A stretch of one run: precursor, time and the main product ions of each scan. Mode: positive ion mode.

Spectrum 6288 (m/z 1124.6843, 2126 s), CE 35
* 864.6200|23
* 994.5447|56
* 995.6210|66
* 1037.6644|20
* 1038.6510|35
* 1065.6641|690
* 1066.6130|999
* 1067.5911|20
* 1095.6227|27
* 1096.6210|39
* 1105.6433|151
* 1106.6423|246

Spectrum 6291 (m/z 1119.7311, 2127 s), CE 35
* 501.1469|197
* 514.1678|452
* 541.5607|340
* 598.8448|157
* 777.5112|266
* 779.2817|65
* 804.1100|94
* 877.6239|190
* 904.3635|225
* 908.9487|65
* 910.9401|357
* 957.3224|999
* 981.3413|282
* 1005.5400|117
* 1041.5544|276
* 1083.4688|270

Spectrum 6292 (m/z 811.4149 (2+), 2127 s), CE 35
* 666.1370|133
* 680.0869|432
* 681.0110|95
* 722.3738|59
* 723.0225|103
* 736.6076|999
* 737.4735|209
* 787.9080|101
* 788.5767|127
* 793.1672|80
* 794.0659|44
* 994.4414|41
* 1065.4655|62
* 1066.4576|50
* 1164.5049|157
* 1165.5895|114
* 1221.5931|44
* 1222.5653|48

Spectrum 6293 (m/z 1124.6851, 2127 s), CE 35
* 863.5035|24
* 864.5948|23
* 994.6569|73
* 995.6492|65
* 1037.6947|28
* 1038.6715|42
* 1065.6682|900
* 1066.6415|999
* 1095.6737|43
* 1096.7373|37
* 1105.6716|200
* 1106.6582|259

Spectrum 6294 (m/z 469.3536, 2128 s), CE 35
* 184.8583|107
* 199.1483|902
* 283.8954|125
* 285.1145|120
* 315.1939|111
* 331.3564|148
* 333.1758|492
* 356.3755|256
* 357.3622|511
* 377.3310|136
* 411.1266|711
* 413.2284|107
* 424.3380|133
* 435.3706|430
* 442.4887|171
* 451.2638|999
* 452.3225|506
* 455.6752|99

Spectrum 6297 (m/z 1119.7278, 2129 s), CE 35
* 391.2600|272
* 648.1007|419
* 802.7151|999
* 811.1190|340
* 828.2880|359
* 841.4475|330
* 864.8890|233
* 877.6150|260
* 921.0762|312
* 939.2344|480
* 955.5668|689
* 957.3363|739
* 962.5767|375
* 1008.6018|251
* 1021.1028|697
* 1028.7725|271
* 1091.4751|828
* 1092.5540|706

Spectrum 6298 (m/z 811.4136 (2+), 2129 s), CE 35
* 665.8420|60
* 666.5223|108
* 680.1090|478
* 681.0272|71
* 722.6644|132
* 736.6378|999
* 737.5233|168
* 787.8438|80
* 788.5281|135
* 793.1674|82
* 794.1154|63
* 801.8362|48
* 1065.5430|67
* 1066.5288|43
* 1164.5619|150
* 1165.5181|98
* 1221.5883|67
* 1222.5654|42

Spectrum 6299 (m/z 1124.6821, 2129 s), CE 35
* 863.4401|27
* 864.5946|25
* 994.5800|76
* 995.6082|56
* 1037.5807|36
* 1038.6418|39
* 1065.6689|999
* 1066.6433|985
* 1095.6688|44
* 1096.7192|40
* 1105.6726|225
* 1106.6445|272

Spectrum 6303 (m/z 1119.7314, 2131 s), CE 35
* 741.9037|735
* 866.8716|894
* 881.1531|199
* 937.3391|822
* 1006.4318|609
* 1045.7130|592
* 1091.7305|999
* 1101.5415|618

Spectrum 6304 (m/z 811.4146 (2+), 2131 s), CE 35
* 665.8288|53
* 666.4587|51
* 680.1082|531
* 680.9954|90
* 722.6629|110
* 727.7609|59
* 736.6218|999
* 737.5196|151
* 788.1155|195
* 789.1395|60
* 793.6999|84
* 801.7661|55
* 1065.5485|76
* 1066.5651|39
* 1164.4972|146
* 1165.5410|118
* 1221.6511|60
* 1222.6741|46

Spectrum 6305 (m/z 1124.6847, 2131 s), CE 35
* 864.5258|21
* 994.6228|33
* 995.5845|65
* 1038.6487|46
* 1065.6672|438
* 1066.5864|999
* 1067.6073|26
* 1096.5742|45
* 1105.7375|109
* 1106.6296|238

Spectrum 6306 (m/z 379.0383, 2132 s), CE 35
* 310.1215|389
* 311.0364|999

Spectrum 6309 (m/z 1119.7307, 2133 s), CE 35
* 654.2449|400
* 708.5148|533
* 746.4521|331
* 753.4844|576
* 755.3950|590
* 761.2598|92
* 808.0321|492
* 830.1729|746
* 862.9059|999
* 870.1893|944
* 893.3596|679
* 896.4645|91
* 949.7389|599
* 1001.3301|644
* 1008.7341|342
* 1023.7371|83
* 1031.5684|420
* 1101.4696|224

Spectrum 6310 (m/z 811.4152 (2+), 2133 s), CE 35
* 666.2634|184
* 680.1652|623
* 680.9738|159
* 722.7289|155
* 723.5908|56
* 736.4551|483
* 737.1323|999
* 788.1920|280
* 789.1066|80
* 793.2125|84
* 794.0748|84
* 1065.4592|77
* 1066.5454|94
* 1164.5093|162
* 1165.5812|205
* 1166.5850|77
* 1221.5361|62
* 1222.5176|94

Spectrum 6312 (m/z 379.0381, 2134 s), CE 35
* 309.9852|344
* 310.9635|999

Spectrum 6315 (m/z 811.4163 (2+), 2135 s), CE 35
* 665.7828|72
* 666.5775|128
* 680.0995|650
* 680.9951|121
* 722.6566|202
* 727.9500|96
* 736.3368|731
* 737.0038|999
* 788.2064|250
* 788.9146|81
* 793.1724|89
* 794.0287|84
* 801.8775|76
* 1065.4236|103
* 1066.5006|80
* 1164.5209|187
* 1165.5208|197
* 1222.6985|72

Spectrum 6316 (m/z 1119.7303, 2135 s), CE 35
* 588.5640|278
* 638.3502|291
* 655.1916|231
* 687.5109|273
* 740.9420|342
* 795.1642|580
* 803.3052|999
* 828.3801|728
* 910.6914|400
* 972.9998|273
* 1029.7354|243
* 1101.8259|759

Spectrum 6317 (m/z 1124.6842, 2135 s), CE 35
* 864.5865|21
* 994.5974|59
* 995.5967|67
* 1037.5918|23
* 1038.6479|39
* 1065.6305|625
* 1066.6190|999
* 1096.7189|35
* 1105.6116|140
* 1106.6221|241

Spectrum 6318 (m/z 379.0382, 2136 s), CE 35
* 309.9869|327
* 310.9833|999

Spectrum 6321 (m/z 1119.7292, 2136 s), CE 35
* 464.3845|221
* 691.6089|649
* 769.5740|229
* 828.1545|818
* 836.0022|999
* 893.2308|447
* 925.3976|975
* 956.9982|518
* 1055.6257|444
* 1075.8545|242
* 1088.0618|556

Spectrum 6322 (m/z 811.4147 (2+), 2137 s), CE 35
* 666.1830|150
* 680.1052|592
* 681.0603|147
* 722.6575|175
* 728.2286|65
* 736.3185|510
* 737.0468|999
* 788.1401|289
* 788.9774|82
* 793.2075|81
* 801.7516|78
* 994.3699|51
* 1065.5624|64
* 1066.4965|52
* 1164.5677|188
* 1165.5614|155
* 1221.6223|76
* 1222.5327|70

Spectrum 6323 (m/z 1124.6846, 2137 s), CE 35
* 994.5511|35
* 995.6090|71
* 1038.5972|33
* 1065.6271|396
* 1066.6042|999
* 1096.7079|41
* 1105.7341|106
* 1106.6565|220

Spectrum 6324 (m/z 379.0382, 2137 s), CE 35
* 309.9199|326
* 310.8908|999

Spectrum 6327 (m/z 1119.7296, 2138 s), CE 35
* 365.2587|321
* 486.1195|213
* 503.5513|204
* 644.5660|536
* 647.4448|240
* 739.2127|268
* 780.4697|401
* 828.6548|245
* 881.0360|160
* 939.2782|134
* 955.5413|277
* 957.2433|324
* 1040.7551|310
* 1044.7355|290
* 1073.6970|293
* 1076.5187|999
* 1091.4810|695
* 1119.7180|153

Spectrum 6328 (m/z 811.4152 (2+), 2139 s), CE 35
* 666.1141|130
* 680.1343|501
* 681.0892|73
* 722.6290|117
* 727.7133|52
* 736.6271|999
* 737.5309|133
* 787.8588|97
* 788.5742|147
* 793.2861|85
* 801.7312|60
* 994.4791|45
* 1065.5178|64
* 1066.4979|51
* 1164.5435|145
* 1165.6270|116
* 1221.5571|67
* 1222.5513|43

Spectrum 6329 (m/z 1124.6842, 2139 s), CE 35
* 864.5371|28
* 994.6392|24
* 995.5857|79
* 1038.1938|29
* 1038.8074|30
* 1065.7101|478
* 1066.6406|999
* 1067.7100|30
* 1096.6858|40
* 1105.6356|74
* 1106.6025|252

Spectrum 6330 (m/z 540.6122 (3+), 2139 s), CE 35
* 201.3530|458
* 253.4284|460
* 257.7080|200
* 271.8846|310
* 290.9357|498
* 314.4195|213
* 351.2036|842
* 379.3046|270
* 403.1349|212
* 457.7236|498
* 472.0582|202
* 513.4326|708
* 522.6545|999
* 523.4105|510
* 526.2809|360
* 736.1529|287
* 808.5613|876
* 978.1492|233

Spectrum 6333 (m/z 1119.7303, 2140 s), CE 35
* 597.2029|717
* 669.5807|131
* 796.5663|337
* 810.3806|344
* 875.3455|469
* 964.7299|546
* 997.8353|999
* 1008.5415|206
* 1025.6427|485
* 1055.3527|553
* 1073.4030|743
* 1075.7336|818
* 1087.5289|182
* 1091.1974|163

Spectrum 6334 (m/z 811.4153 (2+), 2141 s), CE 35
* 666.1474|108
* 680.1672|562
* 681.4412|45
* 722.6829|109
* 727.7010|57
* 736.6521|999
* 737.4567|236
* 787.8202|56
* 788.5065|182
* 793.2219|74
* 793.8738|52
* 802.0098|69
* 1065.5219|59
* 1066.4768|57
* 1164.5027|139
* 1165.5742|166
* 1221.6904|60
* 1222.6189|49

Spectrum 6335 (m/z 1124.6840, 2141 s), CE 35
* 863.4886|25
* 864.5262|23
* 994.5867|81
* 995.6157|71
* 1037.6965|34
* 1038.6692|51
* 1065.6379|944
* 1066.6062|999
* 1067.5048|20
* 1095.6929|35
* 1096.6619|49
* 1105.6707|229
* 1106.6537|260

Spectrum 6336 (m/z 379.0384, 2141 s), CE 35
* 309.9959|319
* 310.9748|999

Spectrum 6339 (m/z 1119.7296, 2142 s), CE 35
* 631.7915|375
* 636.0009|228
* 810.3879|360
* 871.4097|400
* 956.9655|375
* 962.7241|511
* 990.8406|526
* 1035.7798|172
* 1075.7722|235
* 1086.3860|909
* 1091.6064|377
* 1092.9558|999

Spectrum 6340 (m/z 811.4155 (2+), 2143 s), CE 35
* 666.1083|106
* 679.8665|210
* 680.5239|338
* 722.7373|119
* 727.9954|56
* 736.6694|999
* 737.4622|242
* 788.1708|154
* 788.9628|46
* 793.5900|92
* 801.7585|42
* 1065.4562|58
* 1066.5098|48
* 1164.4971|156
* 1165.5454|126
* 1166.6226|42
* 1221.6200|54
* 1222.5380|57

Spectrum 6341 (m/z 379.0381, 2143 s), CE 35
* 309.9983|303
* 310.9508|999

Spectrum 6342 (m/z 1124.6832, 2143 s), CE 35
* 864.5366|22
* 994.6036|43
* 995.6411|74
* 1038.7032|43
* 1065.6428|461
* 1066.6372|999
* 1067.6533|22
* 1095.7827|23
* 1096.6697|37
* 1105.7163|106
* 1106.6730|252

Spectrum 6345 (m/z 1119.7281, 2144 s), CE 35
* 511.2466|505
* 619.3320|649
* 633.5407|116
* 665.4352|619
* 739.9757|519
* 828.3381|365
* 921.4827|107
* 947.0309|310
* 957.4680|687
* 1006.6106|114
* 1061.9822|999
* 1100.6438|155

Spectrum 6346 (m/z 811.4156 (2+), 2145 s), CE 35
* 666.1966|178
* 680.1085|715
* 680.9635|140
* 722.6804|233
* 727.9297|88
* 736.3304|759
* 737.0307|999
* 738.0049|66
* 787.7901|100
* 788.5590|218
* 793.1293|82
* 793.9737|62
* 801.7896|71
* 1065.5332|91
* 1164.5432|213
* 1165.5714|185
* 1221.5195|110
* 1222.6160|79

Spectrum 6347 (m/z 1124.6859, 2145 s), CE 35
* 994.5051|34
* 995.5726|77
* 1038.5591|43
* 1065.7390|567
* 1066.6221|999
* 1067.6187|33
* 1096.7380|43
* 1105.6727|110
* 1106.6477|300

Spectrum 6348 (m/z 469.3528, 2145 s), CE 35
* 213.2615|116
* 216.1883|117
* 282.2212|142
* 286.7338|150
* 301.2499|509
* 327.0314|362
* 341.2420|101
* 388.7309|156
* 399.3991|120
* 412.8951|229
* 413.9453|155
* 420.8863|100
* 427.7996|231
* 441.1755|175
* 451.3197|999
* 452.4528|164
* 453.2816|108
* 459.8258|233

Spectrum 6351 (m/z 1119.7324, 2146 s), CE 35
* 513.5465|518
* 633.2234|538
* 655.7729|294
* 745.2244|309
* 765.4948|999
* 809.4193|325
* 820.7130|746
* 935.9852|672
* 962.3522|203
* 1008.3928|361
* 1091.9714|915

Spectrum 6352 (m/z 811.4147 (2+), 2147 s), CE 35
* 665.8078|70
* 666.4820|82
* 680.1630|513
* 681.0461|86
* 722.3588|47
* 723.0710|88
* 736.6343|999
* 737.4534|213
* 787.8210|76
* 788.5685|162
* 793.4634|90
* 801.8427|49
* 1065.4413|71
* 1066.5347|62
* 1164.5039|155
* 1165.5107|142
* 1221.5800|58
* 1222.5952|65

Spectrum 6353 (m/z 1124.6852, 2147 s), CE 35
* 864.5355|22
* 994.5720|45
* 995.5594|71
* 1037.6527|24
* 1038.6201|44
* 1065.6572|586
* 1066.6245|999
* 1096.6165|35
* 1105.6229|132
* 1106.6047|239

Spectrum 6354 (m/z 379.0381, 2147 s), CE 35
* 310.0070|352
* 310.9811|999

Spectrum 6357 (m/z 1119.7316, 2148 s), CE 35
* 681.4895|500
* 780.8414|999
* 828.2261|659
* 859.7899|90
* 882.7185|131
* 951.1062|192
* 957.1147|192
* 971.5619|52
* 977.8444|295
* 989.4614|119
* 1008.9100|542
* 1091.3008|208
* 1092.4957|184

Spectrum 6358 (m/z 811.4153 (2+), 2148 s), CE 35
* 666.1907|165
* 666.9391|54
* 680.1204|589
* 680.9440|172
* 722.7137|169
* 727.8895|70
* 736.3237|522
* 737.0211|999
* 788.1571|224
* 788.9531|71
* 793.9910|76
* 802.1829|56
* 1065.5581|88
* 1066.5564|77
* 1164.5127|185
* 1165.5634|178
* 1221.5730|86
* 1222.6028|71

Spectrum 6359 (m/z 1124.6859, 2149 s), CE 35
* 863.6057|21
* 994.5704|63
* 995.6495|60
* 1037.6399|26
* 1038.6829|40
* 1065.7168|836
* 1066.6359|999
* 1095.6069|28
* 1096.6169|40
* 1105.6235|181
* 1106.6033|250

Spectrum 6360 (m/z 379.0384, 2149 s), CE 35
* 310.0123|318
* 310.9959|999

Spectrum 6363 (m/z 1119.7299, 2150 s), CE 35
* 499.1248|278
* 681.3739|132
* 683.2986|165
* 747.5044|134
* 777.4383|595
* 794.9937|125
* 828.1637|663
* 877.4998|384
* 878.6423|453
* 922.7853|76
* 939.9530|222
* 956.5712|356
* 957.5179|396
* 1065.7365|494
* 1073.4376|215
* 1078.2017|280
* 1091.7080|999
* 1093.1436|233

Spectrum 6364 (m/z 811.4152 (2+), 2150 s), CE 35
* 666.1227|132
* 680.1502|469
* 680.9825|113
* 722.7188|128
* 727.8059|39
* 736.6278|999
* 737.4757|217
* 788.1794|178
* 788.9276|50
* 793.6042|52
* 801.8197|60
* 1065.4960|54
* 1066.5522|51
* 1164.5314|143
* 1165.5643|144
* 1166.5753|48
* 1221.5240|44
* 1222.5483|53

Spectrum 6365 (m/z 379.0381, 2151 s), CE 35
* 310.0546|368
* 310.9473|999

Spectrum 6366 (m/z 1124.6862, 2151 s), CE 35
* 994.5321|37
* 995.5911|66
* 1038.7072|34
* 1065.6735|484
* 1066.6261|999
* 1067.5374|21
* 1096.7183|39
* 1105.6328|120
* 1106.6094|263

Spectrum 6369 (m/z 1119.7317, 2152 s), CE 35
* 407.2994|113
* 526.1327|66
* 675.4675|349
* 795.4197|212
* 830.2417|619
* 833.3287|361
* 837.4597|87
* 901.4517|323
* 920.9548|113
* 962.6289|129
* 973.1676|99
* 1029.1417|403
* 1034.5942|163
* 1061.5986|141
* 1087.8136|440
* 1101.4481|999

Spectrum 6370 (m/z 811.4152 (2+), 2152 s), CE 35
* 665.8530|59
* 666.5374|111
* 680.1212|522
* 680.9601|98
* 722.7215|178
* 736.6425|999
* 737.4365|218
* 788.1710|200
* 789.0165|57
* 793.5648|102
* 801.7460|78
* 1065.4204|71
* 1066.4395|56
* 1164.5071|153
* 1165.5242|134
* 1166.4780|44
* 1221.5012|52
* 1222.5237|61

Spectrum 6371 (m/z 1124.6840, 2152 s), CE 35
* 994.6488|49
* 995.6667|74
* 1038.6885|38
* 1065.8109|659
* 1066.6848|999
* 1067.5923|20
* 1096.5935|46
* 1105.5720|84
* 1106.6362|285

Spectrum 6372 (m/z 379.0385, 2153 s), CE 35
* 309.9813|305
* 310.9557|999

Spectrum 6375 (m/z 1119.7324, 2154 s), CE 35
* 890.7225|999
* 893.2007|422
* 972.9788|287
* 1008.9442|350
* 1009.7567|748
* 1092.4535|268
* 1101.7910|448

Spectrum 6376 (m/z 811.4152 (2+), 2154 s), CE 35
* 666.0743|146
* 680.1196|518
* 680.9149|87
* 722.7971|161
* 727.7202|45
* 736.6494|999
* 737.5168|156
* 788.1325|194
* 788.9296|56
* 793.2722|69
* 794.0347|45
* 801.6951|61
* 1065.4944|72
* 1066.4709|61
* 1164.5132|145
* 1165.5654|150
* 1221.4747|50
* 1222.5748|51

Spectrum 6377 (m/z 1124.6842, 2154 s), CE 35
* 994.5386|49
* 995.6577|76
* 1038.6082|39
* 1065.5916|420
* 1066.5907|999
* 1067.5042|27
* 1096.7379|39
* 1105.8071|126
* 1106.6921|233

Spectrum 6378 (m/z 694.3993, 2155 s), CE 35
* 225.2445|72
* 434.3972|55
* 435.4025|69
* 453.4234|44
* 503.7606|66
* 525.3615|63
* 532.3737|81
* 540.6929|75
* 555.0483|45
* 581.4753|87
* 595.3707|430
* 596.4128|999
* 613.6993|113
* 614.6462|191
* 626.2719|62
* 635.0181|76
* 675.6668|201
* 676.4553|280

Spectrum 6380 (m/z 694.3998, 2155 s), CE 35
* 313.1737|50
* 365.0231|122
* 504.2639|87
* 521.5759|86
* 536.5858|189
* 540.4020|108
* 576.3596|54
* 577.5223|50
* 594.5186|90
* 595.5627|559
* 596.4175|999
* 609.1974|121
* 613.4827|198
* 614.6520|199
* 633.1157|71
* 650.2657|60
* 676.5225|165
* 686.3464|55

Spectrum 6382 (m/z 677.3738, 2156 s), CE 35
* 289.2451|619
* 396.1604|528
* 455.2094|82
* 481.7747|330
* 485.2794|144
* 492.4577|88
* 505.2479|133
* 515.3633|185
* 516.2621|164
* 566.6961|322
* 573.4775|103
* 579.5226|999
* 622.2196|299
* 631.2252|541
* 633.4124|408
* 641.2449|630
* 659.2662|414
* 661.3946|190

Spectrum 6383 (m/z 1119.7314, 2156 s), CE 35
* 763.6133|519
* 800.4474|324
* 802.7539|539
* 873.3567|288
* 896.2335|132
* 901.3229|361
* 957.4905|652
* 1011.9902|275
* 1034.9778|297
* 1076.8030|683
* 1087.7878|399
* 1102.4277|999

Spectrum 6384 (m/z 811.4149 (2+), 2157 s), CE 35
* 665.7733|63
* 666.5216|104
* 680.1353|477
* 680.9861|99
* 722.3851|42
* 723.0855|129
* 736.6297|999
* 737.4758|221
* 788.1607|185
* 789.0336|42
* 793.6415|102
* 801.7297|59
* 1065.4760|75
* 1066.5005|45
* 1164.5187|145
* 1165.5481|112
* 1221.5833|53
* 1222.5928|55

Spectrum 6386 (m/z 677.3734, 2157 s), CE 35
* 299.1271|419
* 385.4326|517
* 429.3240|297
* 457.3886|500
* 479.3372|334
* 497.2858|283
* 509.5942|331
* 515.4663|318
* 565.3310|319
* 579.0433|733
* 602.7619|389
* 616.4874|999
* 619.2538|455
* 631.4613|581
* 632.0772|428
* 641.4680|573
* 650.3398|348
* 658.3928|652

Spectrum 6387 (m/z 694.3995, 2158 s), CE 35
* 337.6890|72
* 342.1922|52
* 409.4226|124
* 412.5046|95
* 461.4820|157
* 490.2343|44
* 514.3951|44
* 515.2059|43
* 522.6650|119
* 581.3120|59
* 582.4930|149
* 594.7380|60
* 595.7949|276
* 596.4758|999
* 614.5165|152
* 650.4841|71
* 653.3799|61
* 676.5548|62

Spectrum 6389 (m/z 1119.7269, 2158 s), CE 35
* 588.5779|870
* 602.4943|355
* 779.3808|554
* 796.7539|286
* 810.0647|131
* 827.4305|567
* 837.2861|232
* 939.6990|294
* 955.3002|795
* 957.9015|191
* 958.6791|272
* 964.3463|441
* 1020.5194|526
* 1041.2216|160
* 1044.9424|97
* 1069.4070|456
* 1091.7421|999
* 1092.6757|639

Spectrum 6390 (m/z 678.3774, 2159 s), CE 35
* 299.2471|91
* 334.2167|71
* 394.9423|135
* 436.0320|52
* 448.4450|119
* 466.0712|37
* 466.9537|118
* 514.9730|265
* 548.9942|414
* 566.2337|139
* 580.6985|52
* 584.7396|370
* 609.2518|120
* 618.1162|118
* 619.7913|44
* 660.4337|999
* 661.3146|189

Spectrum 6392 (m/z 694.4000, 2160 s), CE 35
* 267.0084|29
* 304.2162|24
* 311.9338|47
* 411.8290|25
* 451.2932|103
* 476.6904|37
* 502.5558|69
* 504.3170|31
* 540.4864|113
* 594.3530|46
* 595.4809|272
* 596.4514|999
* 614.4084|188
* 652.1708|31
* 662.4397|20
* 676.2324|115

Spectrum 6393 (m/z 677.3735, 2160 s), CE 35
* 237.2399|181
* 292.0677|246
* 381.1063|579
* 406.0957|118
* 408.2486|214
* 450.3716|212
* 453.2556|300
* 465.3915|304
* 483.7180|600
* 515.3818|503
* 541.7853|341
* 565.2986|227
* 579.1064|999
* 645.7833|481
* 648.9713|302
* 653.0251|374
* 654.2728|706
* 659.5918|287

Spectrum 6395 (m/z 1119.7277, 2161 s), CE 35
* 568.5168|130
* 668.4970|150
* 722.4285|999
* 763.5803|240
* 784.3027|288
* 793.3571|167
* 940.3188|289
* 957.7831|265
* 1031.3364|469
* 1074.6425|250
* 1092.0845|91
* 1093.0500|593

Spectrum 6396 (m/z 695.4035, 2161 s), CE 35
* 317.0497|22
* 523.5910|79
* 579.5758|37
* 597.4526|999
* 615.2582|29
* 677.4910|83

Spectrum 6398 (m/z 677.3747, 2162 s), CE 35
* 242.1199|142
* 277.2034|583
* 315.7842|450
* 393.3186|216
* 418.8869|700
* 427.4228|91
* 484.1978|142
* 506.7113|266
* 565.5084|151
* 591.5967|171
* 593.3973|216
* 597.5613|436
* 613.3161|999
* 659.2214|927

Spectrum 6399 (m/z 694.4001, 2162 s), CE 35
* 327.7256|158
* 364.3204|93
* 368.2172|79
* 395.9926|139
* 427.2693|76
* 433.2414|108
* 499.2011|84
* 521.3196|108
* 560.4727|60
* 578.5955|180
* 582.4954|72
* 595.7990|437
* 596.5618|999
* 612.1630|69
* 614.7860|260
* 623.5312|94
* 676.3627|259
* 677.0211|106

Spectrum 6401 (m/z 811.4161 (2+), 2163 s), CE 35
* 666.1234|181
* 680.1119|698
* 680.9308|130
* 722.6191|179
* 727.8221|68
* 736.3409|657
* 737.0156|999
* 788.1176|275
* 788.9754|67
* 793.2206|105
* 794.0467|69
* 802.0419|93
* 1065.4091|68
* 1066.4592|71
* 1164.5149|197
* 1165.5326|162
* 1221.4788|76
* 1222.5905|92

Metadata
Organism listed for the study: Brassica oleracea var. capitata
MS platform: LTQ-FT (Thermo Fisher Scientific)
This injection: cultivar: K7-705; tissue: leaf; organism: Brassica oleracea var. capitata
Data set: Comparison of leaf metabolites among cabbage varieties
